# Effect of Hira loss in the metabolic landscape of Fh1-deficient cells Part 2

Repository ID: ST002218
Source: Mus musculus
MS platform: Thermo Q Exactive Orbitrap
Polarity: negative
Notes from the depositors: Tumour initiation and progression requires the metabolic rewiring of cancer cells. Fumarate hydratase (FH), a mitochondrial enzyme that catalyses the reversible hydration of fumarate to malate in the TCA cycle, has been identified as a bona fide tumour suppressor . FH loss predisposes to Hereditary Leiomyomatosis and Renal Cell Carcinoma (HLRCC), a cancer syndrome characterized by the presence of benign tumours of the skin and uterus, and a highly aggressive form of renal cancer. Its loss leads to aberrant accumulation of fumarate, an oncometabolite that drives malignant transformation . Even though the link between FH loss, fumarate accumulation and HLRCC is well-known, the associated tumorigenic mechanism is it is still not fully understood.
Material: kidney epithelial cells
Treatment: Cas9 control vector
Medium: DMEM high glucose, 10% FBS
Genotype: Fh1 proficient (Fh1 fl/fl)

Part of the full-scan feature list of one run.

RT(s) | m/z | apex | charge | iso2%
698 | 375.082 | 5.7e5 | - | -
698 | 115.040 | 4.7e5 | - | -
698 | 354.073 | 2.9e5 | - | -
698 | 343.020 | 2.8e5 | - | -
698 | 487.100 | 2.5e5 | - | -
698 | 478.091 | 2.4e5 | - | -
698 | 192.988 | 1.4e5 | - | -
698 | 452.118 | 1.3e5 | - | -
698 | 291.084 | 8.6e4 | - | -
699 | 134.895 | 5.1e5 | - | -
699 | 352.997 | 4.5e5 | 1 | 62
699 | 356.993 | 1.7e5 | - | -
699 | 109.041 | 1.1e5 | - | -
701 | 113.025 | 2.4e5 | - | -
701 | 157.014 | 1.6e5 | - | -
701 | 111.009 | 1.3e5 | - | -
701 | 382.095 | 1.3e5 | - | -
701 | 93.019 | 1.0e5 | - | -
702 | 166.015 | 4.8e5 | - | -
702 | 122.025 | 3.1e5 | - | -
702 | 329.124 | 1.7e5 | - | -
702 | 181.018 | 1.5e5 | - | -
702 | 205.160 | 1.2e5 | - | -
702 | 545.188 | 1.0e5 | - | -
702 | 137.024 | 9.4e4 | - | -
703 | 248.984 | 3.0e5 | - | -
703 | 167.997 | 2.6e5 | - | -
703 | 194.906 | 2.1e5 | - | -
703 | 373.052 | 1.3e5 | - | -
703 | 127.051 | 1.1e5 | - | -
703 | 446.105 | 9.1e4 | - | -
703 | 135.030 | 9.1e4 | - | -
703 | 326.110 | 9.0e4 | - | -
703 | 370.081 | 8.9e4 | - | -
703 | 331.072 | 8.9e4 | - | -
704 | 242.052 | 7.0e5 | - | -
704 | 188.093 | 2.7e5 | - | -
704 | 293.176 | 2.6e5 | - | -
704 | 238.128 | 2.1e5 | - | -
704 | 298.115 | 1.9e5 | - | -
